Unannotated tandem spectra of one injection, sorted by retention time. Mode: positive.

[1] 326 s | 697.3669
mass,intensity
697.361,67
695.403,19
695.321,100
598.250,20
591.134,26
585.433,24
552.923,27
548.733,21
522.147,19
501.350,22
452.281,21
450.446,21
448.766,27
439.187,22
438.204,30
437.172,26
363.131,25
317.173,23
313.148,20
280.266,33
262.255,21
261.032,21
258.948,20
245.228,19
218.896,19
217.080,21
201.028,19
119.036,19

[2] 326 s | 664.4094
mass,intensity
645.336,9
607.373,9
566.835,9
551.155,10
546.823,10
523.963,9
494.307,12
441.455,9
441.062,10
440.895,7
439.195,8
438.198,32
437.745,9
437.191,100
437.142,8
436.826,8
417.176,10
405.834,8
394.891,9
378.775,10
371.174,11
349.211,9
347.710,9
343.223,10
332.115,9
273.752,8
178.830,10
166.118,9

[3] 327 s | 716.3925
mass,intensity
713.436,20
688.114,20
683.252,20
589.764,28
572.320,23
556.635,25
546.855,23
544.338,20
542.303,24
536.206,20
519.171,28
505.825,20
494.059,24
480.932,21
443.041,29
438.193,47
437.190,57
406.961,21
305.179,20
294.275,47
277.268,26
276.266,100
275.265,20
261.033,23
259.242,27
223.097,26
156.067,32
123.111,19

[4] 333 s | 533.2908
mass,intensity
510.941,64
495.307,58
471.213,81
458.307,100
453.848,62
452.763,60
447.274,64
440.072,74
436.983,60
428.953,58
428.747,60
421.156,55
407.921,72
396.838,79
386.139,89
357.840,60
352.955,70
345.072,87
338.108,75
324.904,66
305.186,55
276.121,62
257.183,74
199.023,58
161.978,66
161.095,72
142.995,62
119.096,66

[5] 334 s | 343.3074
mass,intensity
341.149,12
329.899,13
309.856,11
303.193,11
272.899,12
268.097,11
241.233,30
240.230,100
210.890,11
189.177,11
189.119,11
184.177,14
183.179,16
179.144,16
173.163,13
171.111,10
166.130,14
161.100,14
161.036,10
159.849,10
139.008,12
134.022,14
133.066,12
130.975,13
123.120,10
118.931,10
105.035,13
86.980,11

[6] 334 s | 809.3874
mass,intensity
792.397,25
745.766,44
723.867,24
647.310,42
629.294,30
611.291,40
581.989,30
578.771,22
562.733,24
552.300,23
531.127,37
530.101,57
512.143,30
512.090,57
439.194,26
438.180,36
437.186,24
382.198,23
368.050,87
350.038,100
327.938,25
319.114,24
302.836,23
289.086,39
282.093,23
281.265,29
270.082,22
262.254,37

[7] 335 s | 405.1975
mass,intensity
405.203,14
374.039,15
368.050,23
357.373,14
352.038,13
350.041,100
336.986,18
332.018,25
329.888,16
322.086,14
315.176,18
307.133,17
306.150,12
300.893,14
275.123,12
270.062,14
266.110,13
264.262,14
263.264,13
263.260,16
262.250,43
259.133,14
252.069,13
236.058,12
205.020,16
140.080,13
126.014,12
97.034,12

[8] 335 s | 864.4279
mass,intensity
819.353,14
702.348,21
608.830,14
604.760,15
569.600,16
540.297,14
522.292,14
514.388,14
475.795,14
460.317,14
456.217,16
454.211,15
454.167,29
453.217,17
453.168,45
423.084,14
298.275,15
281.260,22
280.262,45
264.270,15
263.259,26
262.252,100
261.039,20
245.231,17
241.065,14
233.228,20
223.091,14
141.121,16

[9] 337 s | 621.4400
mass,intensity
545.914,52
533.275,44
521.068,41
516.503,60
505.448,43
505.274,42
502.098,38
500.903,40
497.603,38
490.670,39
487.159,45
461.785,55
442.065,54
437.192,100
414.491,48
374.898,39
367.185,46
350.904,48
335.270,45
333.927,55
333.294,39
318.151,39
297.096,40
265.928,39
262.147,40
189.089,45
179.074,52
107.972,54

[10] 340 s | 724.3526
mass,intensity
706.344,17
683.330,19
652.083,20
590.026,23
578.240,16
562.200,15
473.831,24
453.186,17
447.076,16
446.073,32
445.953,15
445.071,100
444.769,15
438.193,18
437.202,82
433.698,16
427.065,52
421.226,15
389.203,16
365.121,23
362.157,14
347.090,14
333.233,17
314.230,18
311.182,23
280.271,27
265.010,17
237.117,17

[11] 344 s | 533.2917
mass,intensity
500.129,61
487.282,64
483.914,80
475.201,71
452.416,71
434.785,76
433.951,80
420.911,69
405.878,90
393.108,59
375.177,66
363.188,100
335.030,63
326.182,78
296.120,63
275.031,56
270.204,59
267.970,78
263.987,59
249.114,92
237.148,90
225.105,81
199.920,71
199.135,68
173.090,66
159.088,66
153.001,59
122.095,61

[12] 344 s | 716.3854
mass,intensity
453.208,10
453.166,16
452.869,9
437.182,19
423.029,9
295.283,26
294.278,49
280.259,9
278.262,9
277.270,25
276.267,100
265.257,9
261.035,15
260.264,11
259.239,18
220.215,8
215.128,9
206.909,11
195.776,9
182.191,10
175.149,9
170.190,10
163.127,9
147.111,9
109.027,13
108.088,9
96.089,11
91.047,9

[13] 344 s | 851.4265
mass,intensity
719.734,7
714.931,8
695.334,7
689.463,13
657.931,5
655.809,7
648.211,6
617.732,10
574.332,6
556.570,5
548.229,6
546.343,6
544.163,6
455.146,6
453.174,6
449.006,7
439.266,5
439.193,13
438.457,9
438.192,25
437.192,100
436.426,7
436.193,7
432.013,6
424.295,7
336.190,8
282.267,6
106.957,9

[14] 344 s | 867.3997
mass,intensity
831.322,9
768.621,7
763.663,7
752.020,7
707.182,8
705.019,7
701.867,7
700.255,7
678.448,12
650.057,8
640.118,6
563.796,7
521.937,9
457.860,7
457.174,7
455.214,9
455.170,17
454.179,24
453.164,100
439.199,9
414.330,7
335.092,7
334.306,8
331.075,7
280.271,9
261.037,8
227.021,9
184.055,10

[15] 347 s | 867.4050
mass,intensity
854.011,8
827.413,8
793.199,6
780.837,8
776.588,8
727.154,7
723.209,6
700.713,6
699.344,6
697.324,6
696.352,8
689.719,6
617.673,7
613.875,7
602.155,10
597.923,7
543.333,6
536.308,11
456.196,7
455.220,10
455.166,35
454.272,6
454.165,32
453.166,100
393.250,10
377.126,11
289.144,8
278.206,10

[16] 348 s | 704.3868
mass,intensity
702.384,7
701.346,12
700.357,11
628.334,7
558.798,9
554.365,8
484.895,9
483.516,8
453.160,11
440.205,7
439.209,8
438.194,22
437.191,100
410.192,7
404.148,8
377.196,7
319.050,7
297.049,7
291.185,8
290.150,7
288.283,11
282.284,9
277.178,9
264.270,13
217.153,8
151.143,8
118.977,7
57.900,10

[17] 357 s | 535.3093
mass,intensity
533.272,100
463.824,9
447.384,13
443.025,10
438.962,10
435.877,9
423.005,10
392.260,9
374.125,10
373.236,10
372.202,10
369.003,10
344.891,11
328.952,13
313.091,10
298.925,10
265.017,10
253.069,12
234.096,11
211.162,9
203.053,11
201.022,16
197.160,17
175.117,10
148.117,12
140.010,11
133.066,9
132.097,10

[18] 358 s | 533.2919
mass,intensity
531.241,73
499.405,90
449.145,68
437.196,65
404.364,100
357.159,70
321.191,75
316.896,65
315.028,63
314.219,77
278.066,75
277.039,73
275.960,67
275.890,70
270.014,83
257.097,85
238.984,63
230.199,83
204.041,65
195.106,65
178.104,70
175.142,62
174.128,62
159.037,63
133.977,65
132.110,63
105.078,82
104.103,70

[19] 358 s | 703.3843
mass,intensity
701.358,15
700.362,41
699.354,14
620.436,6
509.728,6
474.152,7
455.096,7
449.234,8
440.204,9
439.246,6
439.194,10
438.196,37
437.191,100
416.216,6
311.941,8
303.239,7
297.083,7
285.221,12
282.150,7
263.248,8
189.035,7
175.152,7
163.061,6
155.109,8
147.111,6
135.075,6
120.085,6
97.061,7

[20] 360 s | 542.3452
mass,intensity
540.312,52
539.299,48
526.339,48
524.291,49
503.277,53
499.987,59
478.875,51
470.972,59
457.187,48
450.314,57
437.197,97
429.514,65
422.829,53
410.849,51
354.160,56
349.028,52
334.073,49
323.954,51
317.974,67
275.124,52
264.123,48
258.119,53
253.104,57
184.073,100
179.146,49
171.095,53
125.000,56
104.102,79

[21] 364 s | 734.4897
mass,intensity
692.026,9
690.220,10
546.771,10
543.360,9
517.164,8
499.449,10
482.221,12
453.154,10
440.092,8
439.208,17
438.193,34
437.301,8
437.256,13
437.192,100
415.185,9
367.139,9
323.142,9
322.133,9
321.272,9
321.233,9
319.187,10
319.147,13
316.265,9
313.137,10
293.322,10
235.059,11
225.264,8
135.112,8

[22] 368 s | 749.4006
mass,intensity
715.339,11
685.180,15
658.085,11
640.739,11
635.028,15
601.946,13
576.371,11
557.830,13
547.950,14
545.367,11
540.317,11
539.305,11
439.203,14
438.204,21
437.191,100
340.081,11
337.125,13
335.184,12
334.241,11
334.175,11
323.127,11
321.055,13
314.114,15
275.048,11
267.167,16
261.053,11
213.032,11
167.145,11

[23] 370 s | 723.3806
mass,intensity
640.336,61
630.982,58
558.954,61
539.286,70
525.067,59
522.270,56
461.240,56
455.156,62
453.158,91
437.187,100
398.220,62
395.239,55
383.677,59
383.223,72
383.169,62
375.191,78
361.188,55
358.670,61
358.161,64
350.667,59
344.260,61
311.228,54
307.126,68
175.018,64
149.098,56
134.895,62
121.097,58
119.081,65

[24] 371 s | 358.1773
mass,intensity
317.180,11
311.061,17
300.869,11
293.054,69
278.142,17
277.139,100
275.119,11
275.047,15
261.220,11
237.062,13
233.029,13
228.060,22
220.026,13
219.051,18
205.115,20
203.018,14
198.081,12
196.108,19
192.018,11
191.036,23
187.108,11
185.093,11
169.065,12
156.034,17
155.029,13
147.034,12
109.100,17
100.967,11

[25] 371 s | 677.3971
mass,intensity
675.361,37
648.819,16
489.310,13
437.192,21
428.145,16
421.144,13
353.267,21
335.260,42
262.224,24
261.268,15
261.220,72
244.212,26
243.209,100
234.229,13
233.218,19
223.023,13
177.162,19
163.149,31
163.057,33
159.114,22
147.121,19
133.102,23
127.075,16
121.103,23
119.084,13
109.101,13
99.083,14
80.012,14

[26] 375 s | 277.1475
mass,intensity
262.067,19
236.945,18
235.040,18
234.948,18
218.937,22
216.940,27
207.014,17
198.928,17
184.079,35
175.046,18
174.034,17
171.035,18
159.092,22
159.000,17
157.051,26
156.033,100
150.022,23
147.031,22
140.977,21
138.034,25
134.943,18
131.001,53
124.989,17
118.028,22
112.988,22
99.044,21
98.972,17
95.102,26

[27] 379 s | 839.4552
mass,intensity
837.220,45
824.735,45
748.857,97
744.674,41
743.681,34
722.251,59
720.722,62
693.283,53
671.256,84
670.652,40
669.225,55
599.247,43
593.822,71
591.317,41
568.712,100
568.327,74
558.882,67
537.267,59
525.280,43
517.852,52
425.300,50
407.174,72
407.126,59
397.076,55
339.244,86
313.257,90
255.233,83
169.039,60

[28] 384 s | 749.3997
mass,intensity
689.207,64
665.852,49
637.020,42
626.793,46
625.553,67
613.949,47
611.766,53
601.198,58
590.563,45
585.365,47
560.196,53
550.594,54
503.259,44
496.070,55
479.254,51
437.191,100
408.863,46
407.267,50
388.277,46
385.935,55
367.201,67
294.229,42
278.166,46
278.040,58
246.067,55
211.020,41
175.157,78
165.930,51

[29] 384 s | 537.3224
mass,intensity
535.288,29
523.771,24
523.102,20
498.249,19
488.879,30
487.111,27
482.833,21
445.101,32
443.029,20
423.291,22
410.837,20
385.423,20
326.995,24
324.201,23
297.125,22
287.322,25
286.999,19
277.139,35
269.128,21
268.120,22
263.222,20
235.129,27
225.073,20
181.064,26
145.052,20
128.051,22
111.120,23
104.103,100

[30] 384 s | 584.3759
mass,intensity
526.284,32
525.281,100
481.266,18
459.249,18
428.051,12
423.177,13
411.370,15
410.817,14
395.270,14
367.192,13
365.178,14
353.273,12
325.166,14
322.244,13
321.244,12
319.232,13
311.006,13
305.127,12
301.138,15
301.080,12
242.285,12
235.144,12
228.267,11
207.120,13
203.045,13
175.146,14
172.000,18
152.893,12

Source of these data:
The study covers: Acropora, Porites
Mass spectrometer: maXis
Study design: Coral holobionts on remote reef islands were sampled along transects across the interface with competing algae or other corals. Samples A to E run from coral, through the interaction zone, into the competitor. The study tests how self versus non-self interactions change the coral metabolome.
Run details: setting: Vostok island; extract: 70% methanol; transect sample: E; method: maXis qTOF positive mode; material: coral or algae tissue disc
Dataset: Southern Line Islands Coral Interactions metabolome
